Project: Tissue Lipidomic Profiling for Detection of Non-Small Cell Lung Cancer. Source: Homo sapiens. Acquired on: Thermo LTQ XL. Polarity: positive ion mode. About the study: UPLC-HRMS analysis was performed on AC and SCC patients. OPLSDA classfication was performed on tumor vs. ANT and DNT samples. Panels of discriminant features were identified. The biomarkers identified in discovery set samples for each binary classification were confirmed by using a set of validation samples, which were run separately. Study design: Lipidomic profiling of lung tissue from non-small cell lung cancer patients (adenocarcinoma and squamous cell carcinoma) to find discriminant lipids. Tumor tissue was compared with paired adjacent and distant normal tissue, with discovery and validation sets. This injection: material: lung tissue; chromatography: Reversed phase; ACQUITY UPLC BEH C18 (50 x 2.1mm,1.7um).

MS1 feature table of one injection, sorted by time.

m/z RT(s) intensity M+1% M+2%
204.1209 27 1.7e8 - -
104.1063 29 2.5e8 6 -
118.0851 29 3.3e7 - -
221.1838 29 2.7e7 - -
175.1169 29 1.3e7 - -
305.1540 29 1.1e7 - -
349.1802 29 8.0e6 - -
216.9206 29 5.8e6 - -
140.0668 31 3.6e7 - -
156.0405 31 3.5e7 - -
116.0695 31 1.6e7 - -
169.9840 31 1.4e7 - -
159.0261 31 1.4e7 - -
185.9578 31 8.7e6 - -
176.0640 31 8.7e6 - -
148.1102 31 8.5e6 - -
137.0442 32 4.7e7 - -
162.1470 32 2.1e7 - -
218.2088 32 1.4e7 - -
135.0014 32 1.4e7 - -
126.0206 32 1.2e7 - -
365.1531 32 1.1e7 - -
120.0795 32 1.0e7 - -
453.2042 32 8.2e6 - -
137.0694 32 8.1e6 - -
191.0381 32 6.5e6 - -
275.2083 33 3.9e7 25 -
132.1003 33 3.3e7 9 -
246.2395 33 2.0e7 - -
123.0539 33 1.9e7 - -
166.0842 33 1.3e7 - -
228.1929 33 5.7e6 - -
425.1304 35 1.1e8 22 7
409.1569 35 3.0e7 37 -
235.1774 35 8.3e6 - -
472.3545 35 5.6e6 - -
453.1607 37 1.7e8 24 6
387.1746 37 7.8e7 25 -
437.1871 37 5.2e7 21 -
384.3027 37 3.0e7 28 -
340.2774 37 2.7e7 27 -
404.2012 37 2.3e7 - -
428.3287 37 1.5e7 31 -
400.2767 37 1.3e7 - -
385.3538 37 1.3e7 - -
356.2509 37 1.1e7 - -
444.3019 37 9.3e6 - -
376.2539 37 8.3e6 - -
414.2094 37 7.3e6 - -
398.2357 37 5.6e6 - -
393.2801 37 5.6e6 - -
274.2701 40 1.4e9 16 1
415.2055 40 1.5e8 25 5
362.3210 40 7.7e7 20 -
432.2318 40 4.7e7 26 -
406.3468 40 1.5e7 - -
192.1354 40 9.4e6 - -
318.2956 41 2.5e8 22 2
230.2445 41 8.7e7 14 -
304.2953 41 1.6e7 29 -
119.0839 41 9.1e6 - -
286.3062 41 8.1e6 - -
186.2189 41 7.5e6 - -
460.2627 41 6.1e6 - -
294.2387 42 1.2e7 - -
290.2647 42 1.0e7 - -
112.0858 42 6.9e6 - -
147.1109 42 5.7e6 - -
272.2548 44 2.2e7 31 -
390.3528 44 1.4e7 - -
370.2900 44 8.2e6 - -
302.3015 46 1.1e8 20 -
346.3270 46 4.6e7 24 -
280.2602 46 2.4e7 21 -
334.2103 46 1.5e7 - -
320.2522 46 1.4e7 - -
336.2260 46 1.3e7 - -
553.3074 46 9.4e6 - -
296.2548 48 5.0e7 19 -
372.3065 48 2.1e7 20 -
488.3525 48 1.4e7 - -
318.2364 48 1.4e7 25 -
278.2442 48 1.2e7 - -
509.2818 48 1.1e7 - -
532.3780 48 8.8e6 - -
405.2567 48 7.7e6 - -
258.2761 48 7.2e6 - -
149.0216 48 7.0e6 - -
444.3269 49 2.3e7 - -
400.3015 49 1.9e7 - -
526.2870 49 1.4e7 42 -
356.2755 49 1.3e7 - -
465.2561 49 1.2e7 - -
416.3322 49 1.1e7 - -
421.2302 49 9.9e6 - -
448.3370 49 9.9e6 - -
383.2750 49 7.4e6 - -
544.3341 52 4.2e7 29 -
398.3225 52 2.2e7 24 -
298.2707 52 1.8e7 28 -
284.2915 52 9.3e6 - -
524.2697 52 7.4e6 - -
368.4210 52 6.7e6 - -
494.3183 52 6.2e6 - -
502.2874 54 1.3e8 28 4
520.3345 54 3.3e7 32 -
424.3376 54 2.6e7 - -
442.3480 54 1.4e7 21 -
284.3281 54 1.2e7 - -
478.2878 54 1.2e7 - -
361.2697 54 9.3e6 - -
530.2827 54 7.3e6 - -
324.2866 54 7.0e6 - -
300.2866 56 1.0e8 17 3
282.2761 56 7.6e7 22 -
374.3589 56 2.4e7 21 -
339.2861 56 1.1e7 - -
528.3034 56 9.3e6 - -
418.3847 56 6.1e6 - -
330.3332 58 5.9e7 22 -
298.3437 58 3.7e7 22 -
400.3382 59 1.8e8 26 4
356.3485 59 2.9e7 24 -
550.4411 59 1.8e7 38 -
650.3958 59 1.3e7 36 -
184.0714 59 1.2e7 - -
718.4210 59 6.5e6 - -
426.3534 61 9.3e7 30 5
610.3648 61 1.8e7 31 -
485.2847 61 1.0e7 - -
342.3336 61 8.1e6 - -
502.3103 61 7.9e6 - -
702.4265 61 5.8e6 - -
666.3905 61 5.7e6 - -
496.3347 63 2.1e8 25 6
530.3191 63 2.1e7 30 -
580.3552 63 8.8e6 57 -
676.4111 63 7.4e6 38 -
594.3706 65 5.9e7 39 10
522.3504 65 4.5e7 29 -
452.3690 65 1.2e7 43 -
638.3960 65 1.0e7 - -
444.3643 65 9.7e6 - -
414.3539 65 6.0e6 - -
662.3958 65 5.5e6 46 -
480.3038 67 3.6e7 27 -
352.3175 67 2.6e7 28 -
620.3861 67 2.5e7 35 -
636.3804 67 2.2e7 40 -
454.2883 67 1.8e7 35 -
552.3240 67 7.0e6 - -
646.4017 68 1.3e7 - -
480.3406 71 1.5e7 - -
660.4175 73 1.5e7 41 -
636.4177 73 1.2e7 28 -
578.3764 73 9.5e6 - -
312.3597 73 5.6e6 - -
326.3752 75 8.2e7 24 -
482.3562 75 1.8e7 26 -
263.2346 75 1.1e7 - -
583.3190 75 9.9e6 - -
402.3906 75 8.4e6 - -
280.2609 77 7.5e7 22 -
438.2941 77 2.6e7 - -
358.3646 77 2.2e7 - -
526.3095 77 1.5e7 27 -
662.4327 77 1.3e7 27 -
580.3927 77 9.0e6 - -
578.3402 77 8.2e6 - -
533.4267 77 6.4e6 - -
341.3020 77 6.3e6 - -
606.4076 78 1.9e7 34 -
536.3305 78 1.0e7 37 -
508.3718 78 1.0e7 - -
678.4280 78 9.4e6 44 -
562.3454 78 8.9e6 43 -
428.3698 80 1.2e8 28 4
650.4330 80 2.5e7 31 -
676.4481 80 1.1e7 45 -
464.3096 80 9.8e6 - -
878.5305 80 7.6e6 42 -
638.3974 82 1.3e7 - -
564.3614 82 9.5e6 - -
354.3336 82 9.1e6 - -
686.4326 82 7.5e6 - -
860.5198 82 6.0e6 - -
862.5346 82 5.8e6 - -
256.2611 87 4.6e7 - -
454.3851 87 3.2e7 28 -
480.4006 87 1.4e7 - -
530.4009 87 7.2e6 - -
608.3872 87 6.5e6 - -
602.3761 87 6.3e6 - -
524.3663 89 1.5e8 28 5
700.4478 89 9.7e6 46 -
622.4021 91 4.4e7 41 9
648.4169 91 8.4e6 - -
672.4526 91 6.4e6 56 -
265.2502 93 8.3e6 - -
372.3437 93 6.2e6 - -
282.2765 96 3.3e8 19 3
482.3198 96 7.3e7 24 -
563.5459 96 2.4e7 43 -
664.4119 96 1.4e7 53 -
674.4332 96 9.5e6 - -
804.5304 96 6.4e6 61 -
580.3560 97 8.6e6 - -
300.2870 97 7.9e6 - -
688.4493 101 1.2e7 - -
846.5419 101 1.0e7 - -
664.4492 103 6.3e6 - -
828.5318 105 1.8e7 41 -
564.3626 105 7.7e6 - -
466.3262 106 6.2e7 22 -
510.3888 108 1.1e7 - -
678.4657 113 1.0e7 41 -
830.5463 113 9.7e6 55 -
456.4018 115 1.4e7 29 -
482.4175 115 8.3e6 44 -
890.5659 115 6.1e6 - -
812.5365 120 1.4e7 35 -
714.4641 121 6.2e6 - -
558.4327 122 1.1e8 37 9
426.4633 122 5.6e6 - -
728.4798 124 9.6e6 39 -
284.2925 126 6.4e7 21 -
888.5520 126 6.4e6 - -
806.5476 127 3.9e7 41 15
593.5933 127 9.5e6 - -
310.3080 128 8.5e7 22 -
552.3981 129 7.1e6 - -
872.5565 129 6.1e6 - -
770.4903 130 9.5e6 65 -
790.5524 132 4.4e7 - -
792.5591 132 6.8e6 - -
832.5625 135 1.8e7 43 -
337.3269 135 5.7e6 - -
789.5410 136 2.8e7 - -
791.5559 136 2.2e7 - -
367.3333 136 1.2e7 - -
796.5053 136 8.2e6 - -
619.6085 136 7.2e6 - -
817.5712 137 1.2e7 - -
336.3236 139 2.0e7 - -
401.3386 140 1.8e7 26 -
456.4375 140 1.8e7 - -
874.5736 141 8.7e6 - -
788.5376 143 6.8e7 - -
816.5675 143 1.9e7 - -
875.5773 148 5.8e6 - -
814.5531 149 3.1e7 57 -
415.3547 151 1.2e7 - -
397.3443 153 7.3e6 - -
431.1765 154 2.9e7 24 -
856.5645 154 1.8e7 61 -
622.4405 154 7.9e6 39 -
473.3153 159 8.6e6 - -
773.5102 161 5.6e6 - -
510.4495 163 5.8e6 - -
772.5070 168 7.5e6 - -
858.5786 170 9.1e6 - -
380.4224 172 5.5e6 - -
789.5408 177 1.4e7 - -
274.2718 178 5.9e6 - -
586.4641 180 6.7e6 58 -
790.5523 182 6.2e7 - -
338.3386 185 4.2e8 26 3
675.6697 185 8.0e7 56 15
321.3123 185 8.8e6 - -
360.3203 185 8.3e6 - -
834.5780 186 1.8e7 42 -
312.3232 186 9.5e6 - -
406.3253 186 7.1e6 - -
791.5557 187 2.7e7 - -
798.5201 190 8.2e6 - -
796.5410 192 1.6e7 53 -
819.5858 195 1.1e7 37 -
822.5567 198 6.4e6 - -
485.4718 199 6.0e6 - -
642.4309 201 1.3e7 53 -
800.5350 201 6.3e6 - -
816.5676 202 6.1e7 53 -
484.4684 202 2.0e7 - -
840.5676 204 1.2e7 53 -
772.5421 205 4.8e7 52 -
394.4376 205 1.4e7 26 -
756.5106 206 1.3e7 - -
493.3462 206 6.0e6 - -
488.3907 207 6.6e7 29 6
384.3443 207 8.5e6 - -
327.2503 208 1.1e7 - -
780.5102 208 6.3e6 47 -
798.5568 209 3.6e7 48 -
650.4706 209 2.3e7 38 -
780.5460 211 7.2e6 48 -
673.5229 213 6.9e6 - -
566.4503 215 1.1e7 30 -
836.5361 216 1.2e7 - -
782.5627 217 7.4e6 62 -
592.4657 217 6.0e6 - -
668.5407 219 6.1e6 - -
738.5014 221 1.4e7 42 -
808.5778 221 7.0e6 46 -
722.5061 221 6.4e6 59 -
757.5143 221 6.2e6 - -
792.5687 222 2.0e7 51 14
538.4789 222 6.9e6 50 -
776.5729 223 1.7e7 44 21
512.4638 224 1.6e7 33 -
844.5968 224 6.6e6 - -
653.4361 224 5.6e6 - -
670.4626 226 2.3e7 37 -
774.5582 227 3.8e7 53 -
121.1213 227 1.4e7 - -
361.2711 227 1.3e7 18 -
764.5153 227 9.9e6 - -
812.5368 230 9.8e6 63 -
666.5247 230 5.7e6 61 -
429.3695 231 1.3e7 30 -
337.2710 235 5.3e7 26 -
431.3488 235 4.3e7 27 -
788.5375 235 2.1e7 - -
784.5782 235 7.0e6 - -
802.5874 236 2.4e7 53 -
818.5836 237 6.0e7 48 14
815.5558 237 9.4e6 - -
719.5639 237 7.7e6 61 -
748.5206 237 6.4e6 - -
800.5731 239 5.2e7 46 -
771.5105 239 9.6e6 49 -
483.4158 241 1.9e7 44 -
789.5404 241 1.0e7 - -
366.3702 241 9.2e6 - -
340.3547 241 7.7e6 - -
824.5730 242 2.5e7 56 -
842.5830 242 2.2e7 50 -
826.5878 242 1.6e7 65 -
608.4603 242 9.7e6 39 -
556.5257 243 1.1e7 - -
465.4057 243 7.7e6 - -
796.5424 244 1.2e7 61 -
804.5465 251 1.4e7 - -
805.5503 251 1.3e7 - -
717.5479 251 6.9e6 - -
758.5257 251 6.1e6 50 -
782.5252 253 9.9e6 - -
821.5244 253 6.8e6 - -
838.5518 254 1.8e7 50 -
843.6508 254 1.4e7 76 -
670.4617 254 1.3e7 46 -
385.2700 254 7.9e6 - -
778.5311 255 6.3e6 - -
918.6481 256 7.2e6 - -
902.6534 259 6.9e6 71 -
512.4987 260 2.2e8 36 -
516.4208 260 1.9e8 32 6
355.2806 260 1.6e7 37 -
327.2496 260 1.2e7 - -
854.5603 260 1.1e7 57 -
514.5053 263 1.5e7 - -
675.5361 264 2.6e8 43 10
538.5134 266 1.6e7 44 -
678.4991 267 1.0e8 39 9
362.2726 268 6.0e6 - -
815.5531 269 8.5e6 - -
311.2543 270 5.8e6 - -
701.5508 273 4.2e8 44 10
814.5500 273 1.6e7 - -
361.2694 273 1.2e7 - -
764.5356 273 7.2e6 - -
600.5000 273 5.6e6 - -
754.5291 274 9.8e7 44 11
728.5139 274 1.8e7 50 -
313.2700 274 1.5e7 - -
788.5338 274 1.0e7 - -
830.5594 276 5.3e7 56 19
594.4786 276 1.9e7 43 -
797.5227 276 8.9e6 - -
599.4967 276 8.2e6 - -
845.6636 277 9.9e6 55 -
738.4982 279 5.7e6 - -
339.2855 280 6.9e7 28 -
808.5025 283 6.5e6 - -
790.5497 284 4.1e7 - -
773.5229 286 2.9e7 - -
338.2731 286 1.5e7 - -
747.5079 286 8.2e6 - -
698.4912 287 1.1e7 - -
540.4903 291 1.5e7 45 -
802.5819 291 1.4e7 57 -
828.5957 291 6.0e6 - -
902.6485 293 1.6e7 73 -
806.5552 294 6.9e8 51 14
730.5260 294 3.8e8 48 12
704.5122 294 1.1e8 44 11
677.5469 294 3.7e7 43 -
827.6480 294 1.2e7 61 -
774.5541 294 9.6e6 - -
623.4926 295 7.6e6 - -
742.5241 295 7.0e6 - -
